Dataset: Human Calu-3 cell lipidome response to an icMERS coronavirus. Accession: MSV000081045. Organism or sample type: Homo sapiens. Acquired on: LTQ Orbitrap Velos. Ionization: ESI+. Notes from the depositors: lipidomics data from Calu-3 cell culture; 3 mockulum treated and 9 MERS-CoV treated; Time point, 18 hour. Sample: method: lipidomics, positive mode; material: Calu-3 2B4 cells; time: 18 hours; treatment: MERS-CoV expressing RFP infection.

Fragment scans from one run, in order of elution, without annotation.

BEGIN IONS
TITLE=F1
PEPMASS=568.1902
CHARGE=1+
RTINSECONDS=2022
551.4476 22
550.6274 46
549.5165 38
533.4457 12
532.6645 9
531.8069 8
525.4012 7
523.4509 7
522.4853 5
519.2546 100
518.5818 11
514.5131 5
512.3770 6
511.4000 12
510.5110 14
509.4618 15
508.5249 20
507.4438 44
505.4901 8
503.2700 4
496.9526 4
494.4294 10
493.3965 17
491.5171 6
486.5259 4
483.2004 13
479.4795 4
451.4874 5
450.7093 5
449.3972 4
445.2192 6
436.5319 7
435.4680 15
371.1235 68
355.1580 12
298.3296 4
END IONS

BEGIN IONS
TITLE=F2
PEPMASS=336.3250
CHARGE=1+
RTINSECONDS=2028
319.3504 100
318.2569 14
301.3310 33
294.3220 4
280.3254 5
266.3334 5
240.1577 4
238.2523 7
224.2375 4
212.1902 4
210.2060 5
168.2050 5
END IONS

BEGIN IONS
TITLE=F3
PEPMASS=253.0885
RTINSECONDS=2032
237.0740 3
236.2677 32
235.2065 100
225.2762 5
218.2400 15
217.1571 28
211.1231 41
207.2030 14
199.2449 3
197.2356 9
194.9962 33
193.0610 34
189.2144 5
179.1473 5
171.1096 4
169.0753 11
165.2069 6
155.1983 6
151.1311 8
147.1437 4
138.1130 8
137.1169 12
123.0351 6
109.0770 4
97.0986 6
83.1129 7
59.0670 22
END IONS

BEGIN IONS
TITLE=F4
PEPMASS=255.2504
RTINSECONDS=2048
238.2455 100
237.2253 80
220.2152 57
219.2225 44
198.1598 3
195.1350 6
185.1989 3
184.2137 3
171.1357 3
170.1456 4
163.1276 4
156.1554 4
149.1200 6
142.0715 3
137.0780 3
135.1590 3
128.1337 3
123.0488 5
114.0457 4
111.0657 4
109.0429 4
END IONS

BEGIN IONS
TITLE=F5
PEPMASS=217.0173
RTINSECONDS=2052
198.9847 53
189.1614 14
175.9733 22
175.1693 11
173.8300 3
173.1491 73
163.1870 4
158.0811 11
157.0489 100
155.0141 62
147.1258 5
129.0347 8
115.1502 4
112.0891 3
111.0630 4
END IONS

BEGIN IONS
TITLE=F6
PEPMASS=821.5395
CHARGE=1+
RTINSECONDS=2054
734.5004 9
723.5330 14
687.7877 6
624.2274 6
603.3227 64
602.3221 32
598.1718 5
556.2476 6
544.3388 7
485.3225 6
385.1567 55
384.1530 100
279.3254 5
270.3094 8
261.9166 6
259.8198 7
207.7798 6
184.0739 20
165.8917 6
115.9777 6
113.9877 6
END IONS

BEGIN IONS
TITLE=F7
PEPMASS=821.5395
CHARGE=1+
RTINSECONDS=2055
803.6215 15
796.3521 4
786.5914 4
777.3549 9
763.6489 5
762.6098 3
740.6125 5
736.4742 11
734.6470 13
733.4679 3
731.9353 3
723.7192 15
711.0134 4
684.7122 5
680.5527 3
654.4413 5
636.6931 6
635.6760 4
631.4497 4
622.9143 4
604.4184 6
603.4077 100
602.4578 26
385.2100 16
384.2496 40
END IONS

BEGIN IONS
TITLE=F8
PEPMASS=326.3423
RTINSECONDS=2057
309.3574 92
308.3525 100
291.3262 45
290.3242 50
289.2902 3
271.3217 4
270.2836 22
269.2570 4
267.2738 5
266.1691 4
258.2408 10
256.2661 5
252.0412 4
251.0234 5
242.2250 5
241.2766 6
226.2609 4
213.2499 3
192.2191 3
185.2312 5
178.2321 3
177.2304 3
140.1547 3
137.1726 3
123.0762 6
97.1124 4
81.0877 3
69.0506 4
END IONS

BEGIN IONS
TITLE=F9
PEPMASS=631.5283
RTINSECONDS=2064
545.5359 10
544.5787 13
519.4711 63
518.4918 100
517.5191 18
488.4525 7
477.4709 4
476.4583 14
475.4676 6
462.3862 6
433.3992 12
432.3994 19
431.3951 8
365.3438 3
364.3717 3
END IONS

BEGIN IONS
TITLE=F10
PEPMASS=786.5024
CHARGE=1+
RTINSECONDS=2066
769.4451 6
768.4006 5
730.5622 6
726.9559 3
702.4727 4
601.5694 5
568.2491 100
512.3533 3
435.4716 5
433.3204 11
350.1162 65
219.1467 9
184.0110 22
END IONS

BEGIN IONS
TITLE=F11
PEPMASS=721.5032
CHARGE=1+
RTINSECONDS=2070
660.3086 4
494.8956 6
488.0963 5
462.1452 5
441.2118 5
304.9275 5
300.2807 5
297.2744 6
239.1915 5
233.7676 5
211.1763 5
209.8934 5
185.0773 7
184.0733 100
182.0032 5
144.9207 5
133.8550 4
128.9529 6
END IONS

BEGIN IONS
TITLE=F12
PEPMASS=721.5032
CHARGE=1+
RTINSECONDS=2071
704.4602 37
703.6240 77
702.6878 38
698.1632 10
685.6578 17
677.4883 31
662.7372 13
661.3350 10
660.1142 11
649.5621 13
645.4702 13
639.3522 11
637.1956 48
636.1321 38
632.7890 14
623.7745 9
610.2705 11
606.5420 29
603.4135 12
597.7069 16
590.9327 20
580.9811 9
532.3778 26
503.4819 34
492.4365 9
436.4149 12
435.4912 16
428.2255 10
421.3260 15
397.1196 13
370.2499 14
366.4286 11
364.3434 23
363.2931 25
285.0815 17
184.0473 100
END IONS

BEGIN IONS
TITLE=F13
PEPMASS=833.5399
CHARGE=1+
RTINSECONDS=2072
704.3215 22
648.2748 69
592.2374 100
486.2371 3
END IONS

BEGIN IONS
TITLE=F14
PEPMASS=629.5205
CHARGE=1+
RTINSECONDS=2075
629.5231 100
614.5003 2
543.4623 9
517.3979 41
487.3995 3
475.3995 7
461.3354 3
431.3373 22
363.2745 2
END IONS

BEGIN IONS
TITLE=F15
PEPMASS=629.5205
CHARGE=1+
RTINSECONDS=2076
543.5255 15
517.4633 100
487.4801 10
475.4764 5
461.4040 6
431.3952 26
364.3467 4
END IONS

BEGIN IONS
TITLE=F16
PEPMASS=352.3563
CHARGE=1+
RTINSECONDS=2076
335.4074 4
334.3553 23
310.3424 11
296.2909 30
282.2959 32
268.2713 30
265.2482 22
254.2356 28
247.2406 51
240.2848 26
226.1953 27
212.1444 27
198.1580 32
184.1359 36
177.2186 4
170.1248 21
165.1095 4
163.1416 6
156.0998 12
149.0913 7
137.1434 3
135.1079 7
123.1196 5
121.0266 4
111.0720 5
109.0566 5
97.0471 4
95.0371 4
88.0608 100
81.0526 3
END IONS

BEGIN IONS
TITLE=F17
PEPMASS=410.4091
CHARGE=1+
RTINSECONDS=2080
393.3830 46
392.3799 100
382.4029 36
380.4071 4
378.4457 12
375.3469 6
374.4439 5
368.4097 9
365.3504 5
364.3953 9
355.3467 4
354.2674 9
352.3911 11
351.3164 5
350.3711 16
347.2913 5
342.3387 4
338.2954 54
337.3465 9
336.3553 4
329.1818 4
325.0226 4
322.3055 4
320.3152 85
319.2885 25
310.2878 4
302.2922 12
301.2817 4
292.2782 11
283.2238 6
280.1809 4
249.2773 4
216.9638 49
206.2032 5
165.0617 4
145.0759 5
END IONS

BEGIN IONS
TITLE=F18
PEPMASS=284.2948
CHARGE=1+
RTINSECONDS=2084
267.2592 41
266.2713 100
265.3298 3
249.2429 22
248.2504 56
247.2712 4
213.2097 3
185.1519 3
164.1021 4
END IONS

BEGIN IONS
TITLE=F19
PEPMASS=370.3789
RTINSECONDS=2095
355.1695 4
353.2055 11
352.3526 100
334.4090 7
328.9704 13
323.3547 4
195.0350 6
END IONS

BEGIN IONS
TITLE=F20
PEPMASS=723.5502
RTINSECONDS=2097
660.2668 5
629.5228 100
625.5156 12
603.5349 11
582.0854 5
569.7097 4
547.4483 4
517.4023 6
395.7186 4
343.2559 5
312.9119 4
275.3179 5
146.9839 5
128.9536 8
END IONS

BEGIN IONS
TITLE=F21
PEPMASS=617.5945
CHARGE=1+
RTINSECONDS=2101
600.6146 5
599.5496 15
559.4940 12
557.5324 3
533.3442 3
506.5671 5
505.4861 12
335.2717 3
320.2792 100
END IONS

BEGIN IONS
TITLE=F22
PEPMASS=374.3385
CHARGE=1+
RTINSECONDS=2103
358.2366 48
357.3824 100
356.2667 86
346.3344 11
339.3770 13
338.2403 13
319.1940 21
318.3445 9
317.2690 15
316.2775 15
314.1809 12
304.3292 15
297.1857 11
289.1799 12
287.2220 8
284.3050 8
283.3467 13
282.1688 10
276.2715 6
269.1603 7
261.2241 13
259.2522 11
255.2299 20
229.1810 16
205.8358 8
205.0704 22
192.2428 14
190.9711 6
164.1209 6
149.1021 6
146.9744 6
136.1039 15
121.0783 7
117.0775 10
109.1096 8
99.1128 7
END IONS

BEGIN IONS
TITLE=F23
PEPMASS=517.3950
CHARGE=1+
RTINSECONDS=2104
499.5045 8
487.4817 36
461.3936 20
459.4678 3
431.4050 100
430.4615 3
390.3330 5
388.3555 3
364.3319 18
363.3891 7
362.3106 7
END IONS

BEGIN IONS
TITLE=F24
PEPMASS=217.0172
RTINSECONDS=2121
199.0385 56
198.1985 11
189.2210 13
175.8357 19
175.0707 8
173.0962 52
161.2091 3
157.9529 10
157.0094 100
155.1064 25
147.0418 9
133.0815 7
117.0346 3
115.0660 8
114.0536 8
111.0811 5
105.1113 4
END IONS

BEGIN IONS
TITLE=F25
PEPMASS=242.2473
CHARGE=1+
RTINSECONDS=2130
225.2242 100
224.1255 67
214.1562 4
206.1988 10
200.1689 6
197.1732 4
189.1301 5
188.2103 4
183.2017 6
182.1317 14
158.0097 4
124.0660 4
116.1299 4
113.9591 3
83.0636 3
END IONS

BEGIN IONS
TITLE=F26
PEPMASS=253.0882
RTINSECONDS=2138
236.1654 23
235.0649 100
225.1335 4
218.2183 5
217.2077 16
211.0718 42
207.2070 10
197.1594 4
196.1457 15
194.9853 49
193.0169 36
179.1951 7
177.0626 6
168.8979 10
165.1414 4
155.0821 5
151.0437 14
147.0672 8
137.1352 7
123.1669 12
111.0552 3
109.0128 12
99.0423 5
97.1069 13
95.1034 10
83.0642 6
69.0176 3
59.0419 17
END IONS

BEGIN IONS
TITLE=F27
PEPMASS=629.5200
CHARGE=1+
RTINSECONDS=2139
629.5221 100
614.4974 2
543.4620 7
517.3974 38
487.3991 3
475.3991 8
461.3346 3
452.9753 2
431.3368 21
363.2738 2
END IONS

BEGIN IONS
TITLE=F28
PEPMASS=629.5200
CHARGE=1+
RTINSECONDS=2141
612.4882 3
543.4708 17
518.3935 6
517.4498 100
487.4200 9
475.4854 8
461.3695 6
431.3755 27
364.3273 4
END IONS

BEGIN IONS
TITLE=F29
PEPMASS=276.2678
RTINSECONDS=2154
259.1865 100
258.2953 26
248.2937 11
243.2347 4
241.1522 30
234.2859 9
233.1361 4
220.2057 4
217.1635 9
216.1724 11
204.9860 5
199.1895 4
177.2285 3
166.2071 3
163.0829 3
161.0865 4
160.1150 4
150.0552 4
149.1553 6
137.1635 4
135.1670 5
131.1652 3
99.1354 8
END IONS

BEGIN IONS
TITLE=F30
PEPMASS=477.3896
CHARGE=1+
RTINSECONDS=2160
460.4446 22
459.4548 100
458.4868 17
449.7020 5
441.4193 7
421.3112 10
419.3724 8
417.3751 7
405.3486 7
END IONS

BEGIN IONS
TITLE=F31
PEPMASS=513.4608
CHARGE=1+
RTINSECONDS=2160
454.9751 100
406.3377 63
353.8772 31
311.8884 33
258.0703 33
256.8279 29
238.1510 33
142.1128 33
128.9541 49
END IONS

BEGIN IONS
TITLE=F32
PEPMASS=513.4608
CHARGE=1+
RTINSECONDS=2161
505.2698 8
503.6879 4
501.9976 6
497.1377 3
496.4608 99
495.3633 100
478.4727 4
469.5499 7
468.6532 6
458.3924 38
457.2550 18
455.9870 6
455.2361 29
454.3052 3
453.5247 12
451.4721 8
449.4208 4
440.6628 5
439.4248 5
428.3006 8
424.1180 5
423.4500 5
402.3516 10
401.2867 4
395.2724 4
392.8499 4
387.4399 5
385.1437 4
383.3386 8
371.2750 11
329.3488 4
303.2411 4
293.2300 3
291.2510 3
END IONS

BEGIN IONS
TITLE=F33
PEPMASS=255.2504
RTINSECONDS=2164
238.2181 100
237.2431 85
220.2054 57
219.2213 39
195.1176 4
185.2124 3
170.1459 4
164.1855 4
157.1695 3
156.1203 5
149.1203 6
142.1297 3
139.1647 3
137.0673 4
135.1771 3
128.0513 4
123.1122 4
113.9986 4
109.0786 3
END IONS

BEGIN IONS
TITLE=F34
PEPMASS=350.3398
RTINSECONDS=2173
333.3804 100
332.2857 44
321.3714 3
315.3558 26
314.2139 4
305.3439 8
293.2200 4
292.2522 4
291.1602 7
290.2424 8
271.2975 5
266.2542 19
262.2916 5
252.2747 10
240.2495 8
238.2574 5
237.2555 7
224.2678 7
221.1924 4
212.2407 6
205.1930 5
198.2108 5
184.1610 4
170.2164 7
164.9859 7
154.1243 3
151.0765 3
137.1565 4
128.1175 4
121.1032 5
114.1521 4
112.0540 26
109.0248 8
86.0696 21
84.0242 8
83.0689 6
END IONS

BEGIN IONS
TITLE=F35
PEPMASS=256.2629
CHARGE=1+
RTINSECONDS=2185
240.2227 25
239.1869 50
229.2020 6
226.0917 7
222.2344 12
220.9492 14
214.2327 13
210.9516 14
201.1321 31
199.8774 11
199.0127 10
198.1839 14
197.0304 20
186.9886 11
186.1669 23
185.0964 7
175.1180 8
173.1085 10
172.1349 12
170.8579 6
155.1364 7
144.1835 34
139.0824 8
130.0483 29
125.0208 16
117.1160 10
115.9994 31
114.0205 7
111.0838 6
102.0761 70
89.0701 8
88.0933 100
86.0805 7
83.0262 13
74.0910 7
56.9563 12
END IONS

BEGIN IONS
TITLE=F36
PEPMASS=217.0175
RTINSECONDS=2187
200.1694 5
199.1952 84
198.1845 3
176.0893 10
175.1765 17
173.0736 62
161.1824 7
158.0066 4
157.0505 100
156.1707 12
155.1783 31
147.1557 11
143.0303 5
133.0255 5
129.0412 4
119.0949 6
117.1452 4
111.0905 7
83.0781 8
END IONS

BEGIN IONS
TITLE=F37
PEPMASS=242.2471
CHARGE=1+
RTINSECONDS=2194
225.1618 100
224.1744 81
207.2503 35
206.2310 10
200.2169 10
196.9771 5
189.1407 9
188.1688 5
184.9943 5
184.1326 6
183.1048 28
161.0672 3
160.1488 8
157.0706 5
142.1053 6
127.0918 4
125.1147 10
113.1182 6
97.0168 7
69.0851 4
END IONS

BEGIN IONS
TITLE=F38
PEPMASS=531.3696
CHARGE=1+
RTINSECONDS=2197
176.0697 56
128.9536 100
118.0092 57
112.9802 59
112.9114 55
95.0857 89
END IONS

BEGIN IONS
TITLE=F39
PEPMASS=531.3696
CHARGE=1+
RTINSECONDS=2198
514.6071 35
513.5426 100
512.5502 23
499.4554 4
496.5148 16
495.4502 15
485.5017 18
477.4634 10
476.4553 11
475.3864 14
473.3497 30
471.4095 23
469.8981 4
468.3344 5
459.4533 14
458.5089 25
457.4157 7
453.3689 6
449.4879 6
446.5070 13
441.5128 5
431.2172 8
415.4372 4
409.2764 4
391.2980 7
377.4203 5
371.2041 7
321.3486 5
319.3723 4
281.2918 5
278.2441 5
277.2471 5
255.3066 5
247.1584 5
219.2386 10
136.9988 4
END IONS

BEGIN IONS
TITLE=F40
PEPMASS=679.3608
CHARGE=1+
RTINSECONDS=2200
673.0117 13
662.5988 62
661.8005 100
661.0991 72
644.6512 12
643.5743 22
633.5873 26
623.3758 20
621.4578 43
619.6548 42
617.5996 29
616.1710 13
594.5130 23
588.6128 16
575.3948 12
567.5876 11
566.4247 14
541.4788 13
536.2832 12
521.2425 18
517.2570 14
484.2650 15
473.6691 32
466.4007 12
447.3656 22
445.3281 11
420.2422 10
413.3508 13
407.1985 12
375.2898 14
369.2997 12
323.1984 14
199.9363 15
192.9288 11
184.0185 27
174.9217 13
END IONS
